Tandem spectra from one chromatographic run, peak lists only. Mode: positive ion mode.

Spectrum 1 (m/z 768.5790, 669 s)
[764.625,9%]; [753.713,8%]; [710.512,13%]; [709.518,9%]; [702.629,8%]
[628.528,8%]; [627.544,21%]; [625.514,14%]; [623.495,11%]; [616.600,8%]
[600.575,8%]; [574.586,8%]; [515.530,8%]; [489.505,8%]; [403.242,8%]
[337.278,15%]; [326.275,8%]; [239.241,8%]; [227.142,8%]; [206.136,8%]
[186.080,9%]; [184.073,100%]; [164.007,7%]; [147.841,9%]; [142.024,7%]
[136.119,9%]; [125.003,8%]; [97.098,8%]

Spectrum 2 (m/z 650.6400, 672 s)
[648.744,7%]; [648.510,4%]; [648.457,9%]; [647.791,5%]; [647.639,9%]
[647.449,4%]; [634.641,5%]; [634.596,6%]; [633.620,6%]; [632.629,4%]
[617.619,5%]; [592.399,4%]; [543.554,6%]; [537.590,5%]; [536.583,6%]
[368.343,4%]; [310.323,4%]; [292.305,7%]; [283.282,10%]; [282.278,25%]
[265.273,29%]; [264.268,100%]; [262.253,5%]; [252.268,10%]; [137.131,5%]
[133.101,4%]; [132.099,4%]; [119.844,4%]

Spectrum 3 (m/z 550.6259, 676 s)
[550.625,100%]; [534.636,7%]; [493.549,6%]; [480.477,6%]; [350.317,8%]
[339.237,8%]; [329.294,7%]; [307.262,8%]; [296.318,7%]; [283.167,7%]
[282.277,31%]; [278.284,14%]; [275.268,6%]; [270.280,9%]; [265.268,19%]
[264.266,91%]; [254.279,7%]; [252.266,16%]; [237.151,6%]; [235.102,7%]
[215.054,6%]; [213.114,8%]; [124.083,8%]; [120.965,9%]; [114.983,7%]
[110.105,7%]; [95.089,14%]; [81.069,8%]

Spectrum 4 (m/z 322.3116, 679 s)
[322.311,100%]; [320.165,7%]; [282.135,8%]; [255.084,7%]; [254.915,8%]
[252.080,9%]; [237.112,8%]; [233.014,8%]; [222.102,8%]; [208.110,9%]
[207.079,9%]; [203.142,7%]; [201.132,9%]; [200.119,9%]; [194.152,8%]
[192.061,7%]; [186.070,8%]; [166.122,8%]; [161.093,10%]; [149.024,10%]
[137.093,9%]; [133.060,7%]; [129.071,12%]; [119.086,8%]; [108.061,8%]
[97.053,18%]; [95.084,10%]; [94.063,8%]

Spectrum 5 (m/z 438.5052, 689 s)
[438.502,100%]; [436.494,15%]; [436.383,17%]; [436.208,10%]; [390.304,11%]
[380.219,11%]; [370.273,11%]; [360.368,11%]; [346.249,10%]; [334.350,12%]
[258.224,12%]; [257.120,9%]; [235.246,15%]; [235.206,12%]; [225.093,11%]
[214.249,9%]; [191.109,10%]; [168.945,10%]; [163.146,13%]; [147.115,9%]
[141.131,11%]; [137.133,9%]; [136.120,13%]; [136.094,11%]; [135.113,9%]
[134.057,12%]; [95.087,11%]; [86.101,10%]

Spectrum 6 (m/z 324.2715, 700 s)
[324.273,100%]; [322.247,17%]; [322.180,10%]; [308.209,12%]; [305.202,9%]
[288.207,10%]; [287.262,9%]; [271.289,11%]; [270.125,10%]; [254.832,9%]
[252.212,9%]; [252.167,10%]; [244.123,13%]; [237.112,10%]; [225.116,11%]
[201.126,10%]; [198.222,14%]; [191.133,12%]; [191.100,16%]; [168.080,14%]
[154.072,11%]; [126.128,16%]; [116.049,11%]; [112.028,17%]; [100.019,8%]
[99.013,17%]; [95.087,11%]; [92.057,12%]

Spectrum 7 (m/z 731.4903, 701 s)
[729.466,3%]; [728.477,3%]; [713.573,3%]; [704.455,3%]; [689.448,8%]
[688.444,27%]; [687.441,93%]; [686.437,100%]; [685.436,5%]; [678.968,3%]
[663.448,3%]; [635.424,3%]; [633.581,3%]; [607.394,5%]; [591.526,3%]
[590.524,4%]; [589.517,7%]; [535.525,3%]; [532.509,3%]; [495.271,4%]
[390.282,3%]; [269.257,3%]; [264.266,4%]; [224.157,3%]; [184.072,7%]
[149.133,3%]; [95.085,3%]; [93.066,3%]

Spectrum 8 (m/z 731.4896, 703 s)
[688.717,3%]; [688.445,19%]; [687.534,3%]; [687.442,97%]; [686.439,100%]
[685.433,7%]; [625.859,2%]; [608.396,6%]; [607.382,3%]; [591.563,4%]
[590.525,4%]; [589.523,5%]; [551.322,4%]; [548.464,3%]; [547.459,2%]
[495.260,3%]; [408.307,2%]; [393.198,2%]; [339.275,5%]; [339.226,3%]
[337.275,4%]; [286.320,3%]; [264.270,6%]; [253.291,2%]; [185.089,5%]
[184.073,15%]; [99.112,2%]; [83.088,3%]

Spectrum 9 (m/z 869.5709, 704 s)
[867.653,9%]; [808.607,10%]; [780.503,9%]; [702.413,10%]; [605.535,9%]
[505.189,10%]; [418.379,9%]; [311.296,8%]; [227.197,14%]; [212.092,9%]
[209.147,9%]; [209.107,18%]; [208.112,24%]; [207.123,100%]; [206.990,10%]
[206.130,11%]; [205.141,10%]; [205.107,20%]; [204.115,11%]; [203.127,11%]
[202.133,9%]; [184.071,27%]; [166.102,18%]; [165.114,18%]; [155.068,10%]
[150.091,9%]; [148.098,10%]; [124.088,10%]

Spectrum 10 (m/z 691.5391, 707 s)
[689.448,15%]; [688.558,10%]; [688.444,74%]; [688.385,10%]; [687.444,55%]
[663.458,29%]; [635.450,10%]; [607.392,16%]; [551.521,31%]; [550.585,16%]
[550.520,100%]; [548.511,9%]; [533.509,9%]; [509.442,8%]; [495.323,11%]
[495.263,12%]; [439.218,9%]; [264.273,15%]; [225.220,11%]; [211.204,9%]
[184.074,58%]; [166.089,11%]; [154.099,9%]; [152.111,9%]; [126.104,10%]
[123.120,9%]; [109.912,11%]; [109.100,9%]

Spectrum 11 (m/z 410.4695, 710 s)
[410.473,100%]; [408.364,11%]; [391.183,8%]; [390.303,8%]; [367.145,16%]
[366.159,11%]; [365.346,8%]; [312.338,14%]; [309.149,13%]; [295.173,10%]
[284.295,10%]; [280.301,15%]; [265.267,9%]; [254.899,10%]; [243.192,11%]
[242.277,9%]; [233.222,12%]; [223.238,15%]; [214.254,12%]; [212.239,9%]
[209.155,9%]; [198.085,7%]; [189.113,8%]; [184.075,17%]; [140.142,10%]
[137.056,13%]; [132.107,16%]; [124.999,11%]

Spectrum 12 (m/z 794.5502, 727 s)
[791.540,13%]; [790.533,19%]; [777.578,10%]; [750.344,11%]; [748.491,15%]
[735.524,10%]; [664.460,29%]; [663.451,45%]; [655.580,13%]; [654.571,11%]
[649.659,11%]; [609.402,17%]; [608.398,29%]; [607.390,48%]; [605.538,13%]
[599.489,16%]; [551.328,15%]; [495.261,13%]; [227.212,13%]; [185.078,10%]
[184.073,100%]; [164.013,16%]; [145.092,10%]; [133.107,11%]; [132.100,22%]
[130.156,35%]; [130.096,27%]; [128.083,11%]

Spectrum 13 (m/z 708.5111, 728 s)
[708.502,6%]; [706.645,6%]; [666.467,6%]; [665.451,11%]; [664.457,26%]
[663.515,6%]; [663.456,84%]; [609.395,15%]; [609.320,6%]; [608.393,35%]
[607.389,100%]; [564.499,10%]; [553.333,7%]; [552.333,21%]; [551.330,59%]
[496.265,15%]; [495.267,39%]; [439.199,11%]; [343.266,7%]; [211.129,6%]
[184.098,6%]; [184.071,13%]; [177.107,6%]; [167.133,6%]; [164.005,9%]
[152.136,7%]; [144.074,6%]; [89.062,7%]

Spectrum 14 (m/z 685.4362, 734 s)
[685.435,100%]; [683.621,11%]; [683.436,8%]; [664.626,9%]; [654.385,10%]
[633.643,8%]; [609.402,13%]; [583.589,9%]; [583.517,9%]; [553.333,14%]
[393.290,9%]; [383.271,8%]; [376.294,8%]; [358.359,8%]; [331.340,8%]
[316.310,8%]; [307.202,9%]; [298.276,9%]; [285.242,9%]; [275.187,8%]
[263.260,9%]; [259.205,8%]; [203.060,11%]; [184.075,20%]; [178.133,8%]
[149.136,10%]; [128.144,9%]; [121.103,10%]

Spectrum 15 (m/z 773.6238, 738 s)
[773.619,7%]; [771.610,11%]; [770.601,5%]; [692.540,4%]; [634.581,9%]
[631.566,10%]; [629.537,14%]; [628.536,26%]; [450.273,4%]; [386.284,6%]
[385.274,8%]; [343.319,4%]; [342.313,6%]; [341.303,11%]; [335.329,4%]
[330.289,5%]; [187.080,6%]; [185.079,11%]; [184.074,100%]; [164.007,4%]
[161.135,4%]; [141.055,5%]; [112.121,5%]; [109.101,4%]; [108.083,4%]
[104.103,4%]; [92.059,4%]; [86.097,5%]

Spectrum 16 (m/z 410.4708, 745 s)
[410.468,100%]; [392.348,9%]; [368.335,12%]; [367.165,10%]; [347.326,10%]
[305.247,9%]; [304.265,9%]; [298.313,9%]; [264.267,15%]; [263.114,9%]
[256.259,10%]; [245.193,10%]; [229.233,11%]; [221.114,10%]; [209.120,10%]
[203.178,9%]; [186.217,19%]; [181.122,10%]; [175.118,10%]; [163.148,9%]
[156.088,13%]; [152.119,9%]; [149.133,10%]; [142.074,12%]; [123.115,11%]
[115.075,10%]; [109.102,12%]; [77.040,14%]

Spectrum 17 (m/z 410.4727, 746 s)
[410.473,100%]; [408.328,9%]; [378.344,9%]; [365.186,9%]; [304.233,10%]
[253.160,9%]; [243.279,9%]; [242.282,9%]; [235.209,10%]; [228.198,10%]
[214.254,11%]; [202.994,9%]; [193.136,9%]; [181.121,11%]; [180.112,9%]
[177.094,10%]; [172.169,12%]; [158.155,10%]; [146.087,11%]; [141.045,12%]
[133.103,9%]; [130.157,9%]; [130.118,9%]; [130.066,9%]; [125.137,9%]
[119.105,9%]; [113.100,9%]; [109.065,9%]

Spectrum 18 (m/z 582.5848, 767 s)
[582.582,100%]; [580.564,18%]; [564.605,19%]; [537.583,29%]; [536.639,18%]
[505.483,21%]; [492.551,19%]; [481.512,22%]; [461.336,19%]; [396.458,20%]
[365.217,19%]; [327.228,18%]; [311.290,45%]; [311.260,20%]; [311.166,19%]
[299.315,30%]; [298.308,64%]; [282.317,22%]; [277.254,19%]; [266.285,22%]
[236.241,21%]; [175.018,18%]; [132.103,18%]; [125.066,19%]; [111.115,20%]
[101.068,24%]; [95.083,21%]; [88.076,19%]

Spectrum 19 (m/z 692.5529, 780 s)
[690.779,15%]; [690.609,10%]; [672.692,10%]; [664.451,10%]; [658.633,11%]
[652.585,12%]; [625.612,11%]; [600.571,10%]; [574.587,10%]; [552.517,26%]
[551.517,13%]; [550.670,10%]; [550.519,54%]; [535.530,10%]; [502.503,10%]
[394.336,12%]; [387.305,10%]; [311.297,12%]; [292.303,12%]; [268.276,10%]
[184.073,100%]; [181.087,10%]; [163.143,11%]; [143.104,12%]; [124.130,12%]
[97.105,11%]; [86.092,11%]; [81.073,11%]

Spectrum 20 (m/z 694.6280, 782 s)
[694.626,46%]; [623.392,10%]; [609.444,11%]; [577.587,11%]; [554.518,10%]
[553.547,11%]; [553.475,9%]; [552.526,23%]; [551.519,15%]; [550.519,35%]
[549.171,11%]; [509.453,11%]; [503.505,9%]; [439.322,10%]; [350.999,9%]
[306.286,9%]; [284.295,10%]; [282.241,9%]; [267.192,9%]; [264.270,15%]
[227.226,9%]; [184.071,100%]; [161.121,9%]; [151.169,8%]; [133.101,9%]
[125.133,9%]; [109.104,10%]; [101.075,10%]

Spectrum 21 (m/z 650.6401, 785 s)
[647.424,5%]; [634.641,8%]; [633.632,7%]; [633.619,10%]; [632.640,7%]
[618.505,5%]; [564.603,5%]; [510.468,7%]; [508.509,5%]; [314.195,6%]
[312.302,5%]; [307.215,5%]; [292.291,5%]; [282.325,6%]; [282.280,14%]
[281.256,5%]; [266.274,12%]; [265.270,13%]; [264.269,100%]; [262.246,6%]
[253.267,5%]; [252.266,17%]; [223.205,6%]; [221.141,5%]; [174.104,6%]
[144.080,6%]; [109.098,6%]; [95.085,10%]

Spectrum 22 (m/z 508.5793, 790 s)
[508.579,100%]; [506.153,5%]; [505.349,6%]; [492.555,6%]; [475.454,5%]
[468.282,5%]; [444.029,6%]; [343.354,6%]; [337.219,5%]; [310.279,5%]
[284.290,10%]; [283.317,9%]; [282.312,11%]; [259.278,5%]; [257.262,5%]
[257.186,5%]; [256.260,7%]; [255.286,5%]; [252.224,5%]; [239.982,7%]
[221.169,5%]; [203.178,5%]; [184.073,5%]; [164.140,5%]; [143.080,5%]
[135.117,4%]; [133.100,5%]; [130.094,6%]

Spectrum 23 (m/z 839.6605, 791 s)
[839.659,64%]; [837.676,25%]; [836.664,16%]; [835.677,11%]; [783.636,9%]
[782.599,11%]; [781.594,30%]; [780.585,65%]; [779.618,12%]; [778.593,17%]
[777.602,10%]; [776.590,13%]; [748.484,13%]; [654.614,19%]; [653.599,15%]
[645.638,9%]; [430.921,9%]; [264.289,10%]; [223.202,9%]; [207.997,18%]
[185.075,15%]; [184.072,100%]; [152.155,11%]; [146.981,23%]; [144.073,10%]
[124.081,15%]; [104.109,9%]; [86.095,17%]

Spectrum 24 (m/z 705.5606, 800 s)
[702.544,10%]; [608.546,9%]; [576.216,12%]; [567.569,9%]; [566.548,20%]
[565.539,27%]; [564.534,66%]; [562.517,11%]; [562.486,11%]; [561.479,15%]
[510.002,11%]; [456.757,9%]; [456.222,11%]; [370.899,10%]; [306.123,10%]
[285.963,9%]; [266.011,14%]; [255.220,9%]; [186.069,11%]; [185.077,15%]
[184.073,100%]; [178.119,9%]; [177.112,9%]; [128.971,9%]; [126.057,12%]
[125.019,12%]; [95.087,9%]; [87.098,13%]

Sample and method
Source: Homo sapiens sputum microbiota with fermented food microbes
Instrument: maXis
Treatment: co-culture with fermented food FF10
Material: cystic fibrosis sputum
Project: CF Sputum vs. Food
Accession: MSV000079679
